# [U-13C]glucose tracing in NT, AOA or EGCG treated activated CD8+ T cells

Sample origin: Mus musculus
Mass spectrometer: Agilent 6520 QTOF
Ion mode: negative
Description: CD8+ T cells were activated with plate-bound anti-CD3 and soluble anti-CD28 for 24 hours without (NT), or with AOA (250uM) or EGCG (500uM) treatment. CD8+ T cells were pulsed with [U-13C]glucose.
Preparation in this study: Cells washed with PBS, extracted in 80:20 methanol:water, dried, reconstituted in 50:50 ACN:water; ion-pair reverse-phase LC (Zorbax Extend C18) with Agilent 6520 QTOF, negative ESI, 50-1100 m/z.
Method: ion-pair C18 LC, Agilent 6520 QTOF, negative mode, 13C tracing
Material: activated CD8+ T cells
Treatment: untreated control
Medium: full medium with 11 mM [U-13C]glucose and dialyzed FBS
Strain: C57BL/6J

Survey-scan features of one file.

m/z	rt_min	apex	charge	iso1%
164.957	6.39	6.0e4	1	2
732.720	6.39	4.8e3	-	-
680.749	6.39	6.1e3	-	-
784.692	6.39	5.5e3	-	-
710.737	6.39	5.4e3	-	-
522.792	6.40	9.0e3	-	-
426.856	6.40	1.0e4	-	-
642.750	6.40	1.0e4	-	-
658.766	6.40	6.5e3	-	-
284.915	6.41	2.5e4	-	-
500.809	6.41	1.3e4	-	-
762.709	6.41	1.1e4	-	-
404.874	6.41	8.5e3	-	-
266.905	6.41	6.4e3	-	-
609.779	6.41	4.9e3	-	-
478.827	6.41	1.8e4	-	-
620.768	6.41	1.5e4	-	-
358.868	6.41	1.1e4	-	-
598.787	6.42	2.1e4	-	-
718.745	6.42	1.5e4	1	5
740.727	6.42	1.2e4	-	-
860.686	6.42	6.1e3	-	-
838.704	6.42	8.3e3	-	-
527.817	6.42	6.6e3	-	-
587.796	6.42	6.2e3	-	-
647.776	6.42	6.2e3	1	10
707.755	6.42	5.2e3	-	-
198.917	6.42	2.4e4	-	-
516.825	6.42	7.5e3	-	-
216.928	6.43	7.5e4	-	-
336.887	6.43	4.5e4	-	-
576.805	6.43	4.3e4	1	3
456.845	6.43	3.6e4	-	-
816.722	6.43	2.1e4	-	-
625.794	6.43	1.1e4	1	12
936.682	6.43	1.0e4	1	10
565.814	6.43	9.8e3	1	10
745.752	6.43	8.9e3	-	-
636.784	6.43	8.0e3	1	15
805.733	6.43	7.7e3	-	-
756.743	6.43	5.8e3	-	-
876.702	6.43	4.9e3	-	-
1045.651	6.43	4.8e3	1	24
194.946	6.43	1.6e5	-	-
176.935	6.43	8.5e4	-	-
314.905	6.43	6.2e4	-	-
78.959	6.43	4.4e4	-	-
434.863	6.43	4.1e4	-	-
554.822	6.43	3.9e4	1	3
696.763	6.43	3.4e4	1	3
674.781	6.43	3.1e4	1	5
794.741	6.43	2.1e4	1	6
914.699	6.43	1.4e4	1	9
614.803	6.43	1.2e4	-	-
685.773	6.43	1.2e4	1	10
734.761	6.43	1.1e4	1	11
210.962	6.43	9.4e3	-	-
854.720	6.43	8.2e3	1	14
1034.659	6.43	7.5e3	-	-
865.713	6.43	6.8e3	1	16
925.692	6.43	6.4e3	-	-
985.672	6.43	6.0e3	1	17
974.677	6.43	5.6e3	-	-
783.750	6.43	5.5e3	-	-
663.792	6.43	5.4e3	-	-
1056.641	6.43	5.1e3	1	13
96.970	6.44	3.1e5	1	0
193.025	6.44	2.5e4	1	24
191.019	6.44	1.4e4	1	20
196.035	6.44	6.7e3	-	-
292.068	6.44	9.6e4	1	18
294.075	6.44	4.1e4	-	-
295.078	6.44	2.0e4	-	-
111.019	6.44	1.5e4	-	-
296.082	6.44	6.7e3	-	-
112.023	6.44	5.8e3	-	-
291.064	6.44	5.7e3	-	-
283.053	6.44	4.5e5	1	1
282.049	6.44	2.7e4	-	-
221.053	6.45	2.7e5	-	-
223.050	6.45	8.8e4	-	-
220.049	6.45	1.4e4	-	-
222.048	6.45	6.3e3	-	-
185.076	6.46	7.5e4	1	1
379.145	6.46	3.4e4	-	-
92.034	6.46	2.1e4	-	-
378.146	6.46	1.1e4	-	-
118.041	6.46	9.4e3	-	-
167.065	6.46	8.4e3	-	-
762.709	6.46	6.2e3	-	-
446.976	6.46	5.2e3	-	-
231.081	6.46	2.8e4	1	2
123.048	6.46	9.8e3	-	-
149.055	6.46	5.2e3	-	-
61.021	6.46	4.8e3	-	-
299.069	6.46	4.8e4	1	3
68.996	6.47	3.8e4	1	1
248.964	6.48	7.9e3	-	-
254.926	6.48	5.3e3	-	-
955.971	6.52	7.0e3	1	28
193.026	6.56	3.0e4	1	24
191.019	6.56	1.7e4	1	22
195.032	6.56	1.5e4	-	-
196.036	6.56	8.6e3	-	-
294.075	6.56	6.9e3	-	-
292.068	6.56	1.4e4	1	21
244.022	6.57	3.9e4	1	13
266.005	6.57	2.6e4	1	14
246.029	6.57	1.7e4	-	-
1033.988	6.57	1.3e4	1	25
385.964	6.57	8.0e3	-	-
248.036	6.57	7.0e3	-	-
247.033	6.57	6.6e3	-	-
287.986	6.57	5.1e3	1	20
268.011	6.57	1.1e4	-	-
270.017	6.58	5.1e3	-	-
315.081	6.58	2.1e4	1	25
130.048	6.58	1.8e4	-	-
317.087	6.58	1.7e4	-	-
319.094	6.58	1.1e4	-	-
318.091	6.58	8.8e3	-	-
320.097	6.58	6.2e3	-	-
146.046	6.59	6.4e5	1	12
148.053	6.59	2.6e5	-	-
150.059	6.59	1.0e5	-	-
149.056	6.59	1.0e5	-	-
151.062	6.59	4.1e4	-	-
128.035	6.59	1.9e4	1	13
102.056	6.59	1.3e4	-	-
318.090	6.59	8.8e3	-	-
103.059	6.59	6.1e3	-	-
448.017	6.59	5.1e3	1	23
328.058	6.60	1.2e4	1	22
330.065	6.60	7.3e3	1	32
306.077	6.61	6.8e5	1	20
308.083	6.61	4.2e5	1	33
312.094	6.61	2.6e4	1	33
637.148	6.61	2.1e4	1	47
659.129	6.61	7.5e3	1	54
657.124	6.61	6.3e3	1	51
661.137	6.61	5.4e3	1	64
310.090	6.61	1.6e5	-	-
311.093	6.61	6.2e4	-	-
635.142	6.61	1.6e4	1	37
641.160	6.61	7.5e3	1	56
404.052	6.62	7.2e3	1	25
382.074	6.62	4.8e3	1	24
406.060	6.62	4.8e3	1	36
426.035	6.63	2.3e4	1	21
428.041	6.63	1.6e4	1	31
430.047	6.63	6.0e3	-	-
545.994	6.63	5.1e3	1	23
194.946	6.64	3.4e4	-	-
176.935	6.64	1.7e4	-	-
216.028	6.65	7.9e3	-	-
118.051	6.65	1.8e4	-	-
336.887	6.65	9.3e3	-	-
238.011	6.65	6.9e3	-	-
456.845	6.66	5.9e3	-	-
576.805	6.67	4.8e3	-	-
164.957	6.68	1.4e4	-	-
216.928	6.69	1.8e4	-	-
955.971	6.69	6.9e3	-	-
108.012	6.69	4.8e3	-	-
96.969	6.70	1.0e5	-	-
78.959	6.70	1.8e4	-	-
434.864	6.70	7.4e3	-	-
198.917	6.70	6.3e3	-	-
554.822	6.70	5.5e3	-	-
314.905	6.71	1.4e4	-	-
112.986	6.71	1.9e5	-	-
68.996	6.71	4.4e4	-	-
251.989	6.74	1.6e4	1	25
194.029	6.74	5.7e3	-	-
253.995	6.74	8.2e3	-	-
254.999	6.74	5.4e3	-	-
233.017	6.75	5.2e3	-	-
230.007	6.76	1.7e4	-	-
115.005	6.76	8.9e3	-	-
288.053	6.76	8.1e3	-	-
132.030	6.76	6.4e5	-	-
134.037	6.76	3.0e5	-	-
135.040	6.76	2.0e5	-	-
133.034	6.76	1.2e5	-	-
136.043	6.76	7.6e4	1	3
289.056	6.76	2.0e4	-	-
88.040	6.76	1.2e4	-	-
292.066	6.76	7.9e3	-	-
287.049	6.77	2.1e4	-	-
290.059	6.77	1.7e4	-	-
291.063	6.77	1.3e4	-	-
293.069	6.77	5.0e3	-	-
232.013	6.78	8.1e3	-	-
172.000	6.79	1.0e4	-	-
193.026	6.79	2.4e4	-	-
191.020	6.79	1.3e4	-	-
196.036	6.79	6.5e3	-	-
96.969	6.83	7.6e4	-	-
78.959	6.83	1.4e4	-	-
112.986	6.84	1.9e5	1	3
164.956	6.84	7.3e3	-	-
955.971	6.84	5.6e3	-	-
68.996	6.85	4.4e4	-	-
189.051	6.86	8.6e3	1	17
213.049	6.86	5.6e3	1	12
306.076	6.87	3.7e4	1	19
308.082	6.87	2.4e4	1	28
310.088	6.87	8.2e3	-	-
265.020	6.87	2.2e4	1	9
251.063	6.87	1.3e4	-	-
243.039	6.87	8.5e4	1	8
1033.988	6.87	1.5e4	1	23
433.071	6.87	5.8e3	-	-
174.016	6.87	4.9e3	-	-
145.062	6.88	6.7e5	1	6
313.113	6.88	4.0e4	1	12
127.051	6.88	2.3e4	-	-
128.039	6.88	4.9e3	-	-
405.142	6.89	1.6e4	1	15
357.049	6.89	1.2e4	-	-
237.092	6.89	1.2e6	1	10
1158.094	6.91	5.6e3	1	36
475.191	6.91	4.4e5	1	21
104.035	6.92	9.6e3	-	-
337.066	6.95	9.2e3	-	-
410.099	6.96	9.4e3	-	-
412.115	6.97	1.1e4	1	12
335.069	6.97	1.5e5	1	10
497.172	6.99	9.3e4	1	20
305.079	6.99	7.5e3	-	-
757.253	6.99	1.5e4	1	32
114.019	7.02	5.4e3	-	-
131.046	7.02	9.8e4	-	-
229.023	7.02	1.4e4	-	-
132.044	7.02	5.9e3	-	-
579.207	7.03	9.4e3	1	25
285.080	7.03	6.1e3	-	-
251.004	7.03	5.1e3	-	-
345.078	7.04	1.2e4	1	15
494.194	7.04	3.9e4	1	19
388.148	7.04	1.7e4	1	16
302.101	7.06	1.7e5	1	10
305.111	7.06	6.6e4	1	8
242.080	7.06	2.7e4	1	9
245.089	7.06	1.0e4	1	7
370.088	7.06	7.9e3	1	14
354.071	7.06	5.6e4	1	10
357.080	7.06	2.4e4	1	7
295.080	7.06	7.1e3	1	9
292.072	7.07	1.4e4	1	10
301.053	7.10	5.1e3	-	-
96.969	7.11	5.0e4	-	-
194.946	7.12	6.9e3	-	-
164.956	7.12	7.3e3	-	-
154.027	7.14	6.5e3	-	-
78.959	7.14	9.3e3	-	-
216.927	7.15	5.8e3	-	-
274.104	7.18	6.9e3	1	17
292.080	7.20	4.2e4	1	4
312.025	7.20	9.6e3	1	9
214.048	7.21	1.1e5	1	7
217.058	7.21	4.5e4	-	-
397.114	7.21	1.4e4	1	14
400.124	7.21	5.7e3	1	14
168.043	7.23	8.1e4	1	5
228.064	7.23	2.3e5	1	7
594.195	7.23	1.2e4	1	21
313.134	7.23	6.2e3	-	-
777.260	7.24	7.5e3	1	25
280.035	7.24	4.4e4	1	7
646.166	7.24	8.7e3	1	22
218.036	7.24	1.6e4	-	-
220.032	7.24	5.4e3	-	-
829.231	7.24	5.3e3	-	-
955.972	7.26	9.9e3	-	-
164.956	7.31	5.5e3	-	-
179.056	7.36	2.1e4	1	7
225.062	7.36	2.5e5	1	7
215.033	7.36	1.2e5	1	7
277.033	7.36	2.4e4	1	9
231.081	7.37	8.2e3	-	-
132.030	7.37	6.9e3	-	-
320.075	7.37	1.1e4	1	16
237.091	7.37	7.8e3	-	-
323.078	7.38	6.7e3	-	-
140.011	7.39	5.1e4	1	4
237.988	7.39	1.2e4	-	-
281.031	7.39	6.1e3	-	-
207.999	7.40	5.0e3	-	-
451.125	7.52	6.5e3	-	-
389.125	7.52	7.6e3	1	7
351.071	7.59	5.1e3	-	-
383.192	7.76	7.1e3	1	20
131.082	7.76	7.1e3	-	-
369.198	7.77	1.9e4	1	19
293.062	7.77	7.6e3	1	14
445.191	7.77	5.3e3	-	-
619.303	7.77	4.8e3	1	26
287.096	7.77	4.8e3	-	-
173.104	7.77	1.4e5	1	7
271.081	7.77	1.4e4	1	9
521.326	7.77	6.4e3	1	23
347.216	7.78	1.0e4	1	19
209.080	7.78	6.5e3	1	9
401.090	7.78	5.1e3	-	-
248.961	7.79	1.9e4	-	-
241.092	7.79	1.3e4	-	-
154.062	7.86	4.3e4	1	8
268.055	7.86	5.6e3	1	14
145.098	7.87	9.5e3	1	11
265.043	7.89	1.3e4	-	-
336.069	8.06	2.1e4	1	8
333.058	8.06	7.3e3	1	12
191.019	8.08	4.9e3	1	23
613.151	8.09	1.2e5	1	51
611.144	8.09	9.3e4	1	37
617.162	8.09	3.9e4	1	58
637.139	8.09	8.6e3	1	60
635.132	8.10	1.1e4	1	52
193.026	8.10	8.8e3	1	23
633.126	8.10	9.1e3	1	42
425.080	8.13	2.2e4	1	23
427.085	8.13	1.4e4	1	36
429.091	8.14	6.0e3	1	35
248.962	8.22	1.0e4	-	-
445.052	8.28	6.4e3	1	19
450.069	8.29	8.9e3	1	41
550.087	8.43	2.2e4	1	51
192.929	8.45	6.6e3	1	6
102.936	8.46	5.9e3	-	-
190.928	8.47	6.0e3	1	9
304.909	8.48	7.5e3	1	21
274.957	8.51	1.4e4	-	-
388.938	8.51	5.3e3	1	35
272.959	8.51	4.0e4	-	-
386.939	8.51	9.9e3	-	-
340.946	8.52	5.9e3	1	36
226.966	8.52	5.6e3	-	-
158.978	8.53	5.5e4	1	17
273.960	8.53	1.3e4	-	-
262.929	8.53	5.2e3	-	-
955.972	8.53	8.3e3	-	-
114.989	8.54	8.8e3	-	-
190.928	8.74	9.2e3	-	-
146.938	8.75	7.3e3	-	-
304.914	8.93	1.6e4	-	-
320.886	8.93	4.9e3	-	-
174.956	8.93	4.5e4	1	4
248.961	8.99	1.1e4	1	7
154.974	10.47	5.7e3	-	-
230.955	10.48	8.8e3	-	-
256.955	10.48	6.9e3	1	12
180.973	10.48	3.0e4	1	4
206.972	10.48	2.0e4	1	6
